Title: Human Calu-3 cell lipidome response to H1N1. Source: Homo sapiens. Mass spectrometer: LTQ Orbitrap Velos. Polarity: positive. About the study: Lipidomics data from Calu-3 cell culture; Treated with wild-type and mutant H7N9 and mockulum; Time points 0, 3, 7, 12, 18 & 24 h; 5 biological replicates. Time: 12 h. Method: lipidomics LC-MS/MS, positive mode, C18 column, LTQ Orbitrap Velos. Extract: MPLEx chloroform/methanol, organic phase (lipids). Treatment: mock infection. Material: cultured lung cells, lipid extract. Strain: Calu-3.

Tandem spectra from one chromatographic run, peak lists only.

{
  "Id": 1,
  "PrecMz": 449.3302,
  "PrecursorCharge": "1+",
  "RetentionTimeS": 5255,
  "m_z": [95.0846, 114.0330, 115.0873, 137.9982, 149.0202, 179.0233, 205.9652, 207.9687, 222.2075, 223.9778, 224.9759, 264.9814, 266.9826, 304.9388, 333.7674],
  "I": [213, 189, 131, 513, 189, 522, 212, 227, 186, 156, 863, 320, 999, 516, 157]
}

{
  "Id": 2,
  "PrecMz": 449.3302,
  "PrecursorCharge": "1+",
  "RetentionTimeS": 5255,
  "m_z": [141.1236, 143.1018, 178.9536, 277.2677, 290.0458, 291.1880, 303.1800, 308.1204, 309.2924, 310.1304, 331.3728, 336.2774, 345.0190, 349.2001, 355.0407, 361.2819, 364.0096, 372.0648, 375.1858, 378.3465, 379.2483, 387.3167, 389.0881, 390.1757, 391.2107, 392.1844, 405.1758, 406.0489, 407.1175, 421.1306, 431.3946, 432.4465, 441.0995],
  "I": [75, 52, 45, 47, 79, 113, 47, 42, 59, 52, 93, 45, 65, 43, 66, 169, 106, 57, 84, 69, 101, 84, 488, 97, 555, 47, 53, 156, 82, 71, 999, 145, 47]
}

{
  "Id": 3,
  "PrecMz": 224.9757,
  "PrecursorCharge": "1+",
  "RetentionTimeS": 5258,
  "m_z": [97.1309, 115.0312, 122.9297, 137.1028, 149.1945, 163.0322, 165.1452, 168.1280, 169.0487, 179.1624, 182.1172, 183.1816, 184.0789, 189.1829, 197.0951, 207.1652, 208.2650],
  "I": [47, 87, 74, 66, 80, 67, 211, 137, 46, 748, 91, 229, 137, 204, 114, 999, 389]
}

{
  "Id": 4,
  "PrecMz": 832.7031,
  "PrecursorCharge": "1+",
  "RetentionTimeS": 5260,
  "m_z": [184.0296, 745.5750, 814.5929, 815.7244],
  "I": [999, 48, 57, 47]
}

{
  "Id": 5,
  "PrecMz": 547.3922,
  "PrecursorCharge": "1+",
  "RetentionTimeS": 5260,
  "m_z": [133.0840, 193.0099, 207.9622, 224.9737, 263.0141, 305.1336, 467.2165],
  "I": [112, 211, 47, 47, 138, 999, 44]
}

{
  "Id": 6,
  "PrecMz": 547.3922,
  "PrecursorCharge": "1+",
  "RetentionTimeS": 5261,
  "m_z": [193.0336, 305.0975, 323.1734, 417.2709, 435.2395, 487.4202, 488.4191, 489.2183, 528.7369, 529.5286, 530.4042, 538.7225],
  "I": [54, 999, 190, 104, 604, 100, 42, 81, 43, 303, 520, 95]
}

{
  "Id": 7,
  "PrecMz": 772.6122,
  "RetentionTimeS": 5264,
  "m_z": [184.0512, 488.0360, 504.2926, 517.4277, 684.7703, 687.1036, 713.5072, 719.4319, 729.6460, 754.4342, 755.4949, 763.0275],
  "I": [999, 41, 48, 48, 67, 69, 104, 49, 160, 271, 101, 42]
}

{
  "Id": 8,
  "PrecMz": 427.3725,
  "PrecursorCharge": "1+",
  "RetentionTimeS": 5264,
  "m_z": [95.0843, 101.0583, 109.0993, 111.0424, 123.0397, 129.0527, 135.0779, 137.1048, 139.1101, 207.9491, 224.9738, 234.1099, 237.1078, 295.1476, 300.9504, 312.9191],
  "I": [75, 739, 55, 999, 40, 398, 44, 44, 86, 40, 62, 80, 52, 56, 59, 101]
}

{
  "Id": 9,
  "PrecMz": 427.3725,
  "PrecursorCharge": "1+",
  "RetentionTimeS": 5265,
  "m_z": [129.0278, 269.1921, 287.2270, 315.2637, 367.1649, 409.2570, 410.3224],
  "I": [121, 999, 286, 77, 138, 156, 98]
}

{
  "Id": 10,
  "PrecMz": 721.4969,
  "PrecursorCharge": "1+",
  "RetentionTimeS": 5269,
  "m_z": [184.0015, 185.0520, 291.3657, 371.0161, 397.3933, 422.4243, 465.4709, 483.1319, 485.1535, 523.3805, 534.7105, 537.2183, 563.2983, 578.7192, 579.8157, 580.5856, 582.2017, 594.2712, 595.5701, 616.0444, 633.6145, 641.3339, 659.3751, 661.4009, 663.1848, 665.4514, 674.1359, 677.3462, 685.3832, 686.5498, 703.3287, 704.3625],
  "I": [999, 85, 44, 45, 82, 42, 53, 52, 51, 47, 46, 65, 58, 41, 41, 50, 50, 80, 116, 50, 42, 79, 101, 438, 166, 54, 40, 141, 58, 70, 491, 129]
}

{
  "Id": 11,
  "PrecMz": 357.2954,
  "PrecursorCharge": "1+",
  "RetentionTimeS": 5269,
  "m_z": [95.0843, 99.0790, 109.0996, 115.0373, 133.0479, 135.1137, 156.8780, 188.0498, 206.8010, 224.9762, 231.1284, 240.9414, 266.9972, 273.9728, 282.2383, 287.0028, 296.9163, 314.9212, 315.0090, 332.9311, 339.2267, 339.2506, 350.9459, 352.9630],
  "I": [62, 62, 58, 999, 72, 55, 62, 55, 67, 154, 57, 77, 115, 144, 67, 215, 157, 125, 112, 172, 72, 51, 80, 55]
}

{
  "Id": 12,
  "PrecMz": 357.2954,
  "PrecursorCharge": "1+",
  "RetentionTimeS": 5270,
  "m_z": [113.1287, 115.0590, 133.0272, 189.1726, 223.2353, 227.2051, 239.1535, 245.0354, 247.0904, 256.2774, 263.3251, 269.1384, 279.1562, 283.1753, 285.3341, 289.2213, 296.8245, 299.3028, 301.1225, 311.0378, 312.7195, 313.8579, 315.0744, 316.0663, 325.0644, 339.2282, 340.2229, 348.8711, 350.0192, 354.9563],
  "I": [43, 257, 133, 46, 67, 77, 79, 959, 53, 46, 51, 145, 86, 149, 43, 41, 439, 74, 55, 103, 90, 135, 122, 61, 40, 999, 332, 72, 46, 41]
}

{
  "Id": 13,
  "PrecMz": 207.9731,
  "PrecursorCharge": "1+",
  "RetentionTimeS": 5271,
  "m_z": [87.1203, 122.0644, 149.0220, 150.0887, 151.1227, 162.1524, 163.0764, 165.1437, 166.0046, 180.1143, 189.1983, 190.1596, 191.1626],
  "I": [60, 71, 160, 66, 450, 80, 122, 384, 321, 51, 120, 228, 999]
}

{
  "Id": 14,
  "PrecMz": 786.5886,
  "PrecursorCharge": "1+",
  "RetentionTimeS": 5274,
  "m_z": [184.0253, 185.0306, 670.3303, 722.3927, 726.6260, 727.5109, 728.3608, 743.7263, 768.5813, 769.6006],
  "I": [999, 53, 46, 53, 80, 79, 61, 60, 185, 145]
}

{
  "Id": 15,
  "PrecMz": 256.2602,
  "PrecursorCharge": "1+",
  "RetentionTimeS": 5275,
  "m_z": [114.9464, 128.1086, 172.2175, 174.1757, 176.0860, 182.0094, 196.1134, 197.1195, 198.2291, 200.1713, 210.1282, 211.1548, 214.1315, 224.1595, 228.2417, 238.1769, 239.1367],
  "I": [42, 59, 60, 45, 42, 51, 295, 107, 143, 66, 132, 102, 197, 93, 62, 999, 731]
}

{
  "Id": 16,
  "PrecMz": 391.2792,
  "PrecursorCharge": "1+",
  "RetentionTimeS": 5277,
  "m_z": [113.0664, 148.9720, 167.0431, 261.1028, 279.0955, 330.9984, 373.2811, 374.1914],
  "I": [281, 804, 168, 184, 999, 44, 99, 40]
}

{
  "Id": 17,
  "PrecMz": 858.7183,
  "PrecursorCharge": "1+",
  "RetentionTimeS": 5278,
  "m_z": [183.9858, 841.6691],
  "I": [999, 49]
}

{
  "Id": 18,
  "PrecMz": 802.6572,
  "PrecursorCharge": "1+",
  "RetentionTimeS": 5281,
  "m_z": [184.0613, 546.5613, 574.5552, 743.9673, 759.7196, 780.4110, 784.4797],
  "I": [999, 80, 41, 42, 49, 46, 58]
}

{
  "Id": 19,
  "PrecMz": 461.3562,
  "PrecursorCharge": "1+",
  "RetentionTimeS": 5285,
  "m_z": [141.1636, 148.9753, 154.9938, 255.2440, 289.1673, 290.2264, 291.2225, 303.1256, 307.2318, 318.2762, 321.2665, 327.0104, 361.6687, 373.4091, 374.2801, 376.1420, 378.2042, 384.3210, 387.3072, 388.1492, 401.1800, 403.2530, 404.3912, 405.3521, 417.3414, 418.2589, 419.3173, 425.1305, 429.3404, 431.0925, 431.8685, 433.2769, 443.3195, 444.3755, 452.7488, 459.2513],
  "I": [179, 47, 106, 84, 298, 84, 45, 280, 184, 62, 101, 72, 45, 73, 52, 143, 55, 90, 104, 58, 644, 999, 83, 55, 71, 93, 185, 57, 54, 78, 50, 46, 853, 233, 117, 105]
}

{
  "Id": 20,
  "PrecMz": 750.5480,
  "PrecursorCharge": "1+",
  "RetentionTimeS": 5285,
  "m_z": [184.0704, 185.0740, 186.0749, 387.2843, 398.9896, 399.9906, 400.9907],
  "I": [999, 175, 75, 66, 151, 149, 271]
}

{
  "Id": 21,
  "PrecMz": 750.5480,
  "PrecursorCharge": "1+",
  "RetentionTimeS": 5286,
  "m_z": [183.9438, 185.0747, 361.2849, 364.2941, 387.2180, 390.3009, 430.2365, 449.2105, 494.4101, 590.9803, 594.6515, 607.7609, 609.5665, 626.4856, 632.9615, 636.3341, 637.4247, 645.7193, 663.3922, 664.9882, 666.4476, 676.5277, 690.3164, 691.4941, 692.1757, 693.1272, 705.7328, 707.5664, 713.5581, 714.4072, 715.6930, 720.5198, 732.1670, 732.8522, 733.5403, 734.8485],
  "I": [831, 273, 235, 856, 439, 706, 140, 142, 141, 159, 141, 135, 215, 168, 143, 135, 148, 154, 176, 306, 278, 184, 562, 782, 641, 783, 223, 394, 144, 248, 149, 351, 999, 490, 632, 149]
}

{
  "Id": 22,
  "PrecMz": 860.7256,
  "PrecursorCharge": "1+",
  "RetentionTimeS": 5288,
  "m_z": [183.9891, 184.9649, 186.1411, 392.2559, 403.1767, 446.2332, 478.4217, 505.2988, 533.5813, 573.3545, 580.3751, 587.6178, 654.3531, 675.6398, 677.6322, 716.5151, 758.1703, 761.5442, 771.5494, 773.6971, 783.9342, 799.1356, 800.5029, 801.9807, 802.9509, 809.1213, 842.7041, 843.7754],
  "I": [999, 348, 73, 51, 48, 49, 70, 40, 62, 43, 68, 58, 58, 126, 100, 54, 79, 71, 84, 246, 43, 43, 163, 158, 85, 45, 364, 290]
}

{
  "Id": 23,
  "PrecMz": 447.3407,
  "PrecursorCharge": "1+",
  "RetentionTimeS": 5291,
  "m_z": [149.0210],
  "I": [999]
}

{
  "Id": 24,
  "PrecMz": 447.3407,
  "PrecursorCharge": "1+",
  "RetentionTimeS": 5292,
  "m_z": [99.1139, 141.0541, 148.9952, 289.0656, 307.1690, 387.2168, 389.0747, 429.3644, 430.3083],
  "I": [69, 430, 65, 999, 278, 90, 70, 209, 61]
}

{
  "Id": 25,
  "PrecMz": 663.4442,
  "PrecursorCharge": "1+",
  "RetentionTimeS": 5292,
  "m_z": [439.1967, 495.2583, 551.3195, 607.3811],
  "I": [127, 999, 725, 196]
}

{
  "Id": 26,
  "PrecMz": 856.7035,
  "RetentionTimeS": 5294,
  "m_z": [183.9735, 796.6874, 797.7167, 798.9480, 839.1385],
  "I": [999, 53, 187, 48, 127]
}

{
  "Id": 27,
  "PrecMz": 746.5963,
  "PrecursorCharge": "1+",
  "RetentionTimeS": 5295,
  "m_z": [184.0049, 547.4764, 605.5654, 686.4233, 703.7571, 728.5992, 729.6060],
  "I": [999, 161, 292, 83, 49, 95, 107]
}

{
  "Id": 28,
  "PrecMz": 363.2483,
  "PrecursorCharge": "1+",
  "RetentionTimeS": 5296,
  "m_z": [91.0390, 95.0838, 104.9858, 109.0998, 123.0786, 133.0839, 139.9956, 143.0163, 149.0210, 181.0207, 205.9601, 207.9603, 220.9437, 222.9728, 223.9743, 224.9745, 241.9445, 242.9410, 251.0427, 262.9901, 264.9958, 266.9726, 266.9981, 273.2764, 275.1910, 279.9360, 302.9723, 305.0365, 307.1030, 319.9319, 320.9570, 337.9350, 345.1584, 345.2156, 352.0228],
  "I": [48, 111, 42, 67, 54, 94, 74, 45, 517, 93, 71, 121, 513, 206, 141, 168, 57, 999, 201, 538, 212, 96, 895, 48, 71, 49, 222, 919, 171, 43, 79, 52, 72, 126, 50]
}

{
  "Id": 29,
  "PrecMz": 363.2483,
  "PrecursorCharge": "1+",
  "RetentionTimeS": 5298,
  "m_z": [99.0532, 149.0178, 195.1405, 205.1288, 247.0302, 265.1329, 275.2166, 277.9594, 301.3637, 302.9489, 304.0255, 305.0806, 306.0543, 307.2202, 317.2355, 319.1379, 320.9532, 327.1867, 328.3918, 345.3076, 346.3022],
  "I": [435, 316, 100, 41, 999, 354, 67, 47, 52, 714, 133, 352, 87, 53, 53, 54, 76, 55, 40, 608, 168]
}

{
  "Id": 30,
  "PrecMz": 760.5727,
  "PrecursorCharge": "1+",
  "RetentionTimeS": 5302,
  "m_z": [183.9902, 281.1516, 504.4127, 505.2880, 547.4485, 700.3112, 701.2861, 742.1525, 742.9111, 743.6062],
  "I": [999, 46, 43, 47, 74, 45, 43, 41, 83, 104]
}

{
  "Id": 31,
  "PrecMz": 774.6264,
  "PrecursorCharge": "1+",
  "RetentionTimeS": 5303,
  "m_z": [183.9918, 731.5859, 756.4802, 757.5444],
  "I": [999, 168, 126, 73]
}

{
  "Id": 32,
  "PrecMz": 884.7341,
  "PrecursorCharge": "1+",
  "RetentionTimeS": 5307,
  "m_z": [183.9611, 628.4813, 824.4277, 825.6952, 826.6287, 866.6429, 867.6914],
  "I": [999, 70, 84, 44, 44, 111, 125]
}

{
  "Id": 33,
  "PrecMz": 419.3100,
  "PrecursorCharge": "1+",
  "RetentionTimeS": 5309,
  "m_z": [95.0840, 109.0997, 117.0682, 123.0787, 123.1148, 133.0834, 135.0786, 149.0210, 205.9697, 224.9774, 275.9671, 296.3360, 316.9867, 318.9613, 358.9601, 359.0407, 360.8341, 377.2318],
  "I": [72, 63, 85, 68, 118, 71, 299, 999, 62, 90, 93, 55, 48, 160, 53, 118, 655, 73]
}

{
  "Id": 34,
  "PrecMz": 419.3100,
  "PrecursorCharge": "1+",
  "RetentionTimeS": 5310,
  "m_z": [127.0743, 148.9456, 275.1400, 293.1464, 359.0986, 360.0790, 361.1666, 377.2772, 401.2624, 402.3384],
  "I": [377, 119, 999, 357, 190, 60, 62, 45, 339, 92]
}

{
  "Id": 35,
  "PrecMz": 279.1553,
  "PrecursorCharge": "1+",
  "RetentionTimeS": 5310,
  "m_z": [93.0681, 95.0843, 97.0631, 107.0837, 109.0630, 109.0998, 116.9666, 119.0846, 121.0990, 123.0786, 123.0895, 123.1145, 133.0988, 135.1146, 137.0946, 149.0209, 149.1300, 151.1098, 182.9906, 191.1030, 201.0433, 205.9702, 206.9700, 207.9715, 218.9039, 219.0518, 222.9733, 223.9738, 224.9761, 233.1487, 235.9958, 236.9987, 261.1579, 261.2090, 261.2391],
  "I": [152, 468, 182, 198, 97, 349, 120, 113, 171, 209, 126, 137, 121, 252, 114, 999, 121, 125, 109, 97, 648, 481, 324, 613, 187, 547, 400, 176, 168, 119, 113, 256, 218, 127, 117]
}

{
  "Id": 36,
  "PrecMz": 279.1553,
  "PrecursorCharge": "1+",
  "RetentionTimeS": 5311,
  "m_z": [117.0746, 147.9061, 149.0471, 163.1714, 165.1077, 167.0733, 205.0883, 207.0800, 213.1593, 217.2513, 219.0152, 223.1545, 233.0680, 235.2163, 237.0171, 243.0738, 249.1696, 251.0238, 261.1873, 262.2547],
  "I": [60, 52, 177, 56, 79, 223, 619, 58, 118, 43, 97, 219, 157, 185, 289, 320, 115, 76, 999, 119]
}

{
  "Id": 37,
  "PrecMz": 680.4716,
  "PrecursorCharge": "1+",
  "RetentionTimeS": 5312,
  "m_z": [252.1463, 325.2862, 353.1945, 413.3432, 424.8053, 428.8062, 438.2785, 464.3349, 472.5209, 487.4731, 493.8043, 513.3510, 520.4601, 539.7847, 544.3104, 548.4339, 575.5669, 584.1935, 595.2168, 604.6167, 606.4122, 614.6132, 616.3908, 618.7421, 620.2655, 621.2054, 622.2548, 623.3467, 624.4404, 636.6432, 644.7311, 661.9337, 662.6552, 663.4780, 671.9722, 680.4814],
  "I": [32, 30, 30, 30, 40, 41, 29, 30, 30, 36, 32, 38, 44, 50, 38, 29, 28, 67, 81, 42, 57, 29, 34, 32, 228, 100, 133, 128, 305, 53, 78, 119, 609, 442, 30, 999]
}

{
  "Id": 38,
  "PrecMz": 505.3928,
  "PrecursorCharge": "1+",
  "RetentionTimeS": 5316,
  "m_z": [361.3078, 375.2160, 379.4129, 413.4004, 420.2247, 421.1197, 424.2057, 431.3345, 432.3903, 433.1148, 445.1102, 446.1113, 447.3700, 448.3228, 459.2739, 461.3438, 462.1819, 477.5661, 479.0108, 487.4047, 488.3459, 490.2183],
  "I": [45, 44, 59, 41, 51, 81, 52, 52, 45, 58, 556, 143, 195, 43, 49, 42, 44, 60, 45, 999, 280, 51]
}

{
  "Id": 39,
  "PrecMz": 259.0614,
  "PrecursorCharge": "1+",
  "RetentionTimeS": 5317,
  "m_z": [90.0453, 111.0115, 142.8176, 147.1801, 151.0910, 156.8967, 161.0792, 175.1790, 180.1662, 183.0237, 193.0805, 199.1143, 199.9785, 201.1682, 203.1183, 213.1176, 216.0023, 217.0935, 224.9712, 227.2418, 231.1876, 239.1168, 240.2572, 241.1828, 241.9793],
  "I": [107, 49, 82, 81, 51, 141, 143, 117, 45, 60, 78, 459, 74, 121, 86, 162, 154, 528, 66, 222, 108, 85, 147, 999, 270]
}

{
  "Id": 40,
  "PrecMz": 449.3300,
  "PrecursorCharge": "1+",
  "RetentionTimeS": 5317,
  "m_z": [137.9980, 179.0245, 206.9645, 207.9651, 221.9186, 222.9710, 223.9906, 224.9755, 264.9793, 266.0033, 266.9823, 304.9398, 346.9853, 394.1863, 407.9755],
  "I": [383, 820, 354, 399, 230, 213, 243, 841, 309, 373, 999, 541, 285, 206, 272]
}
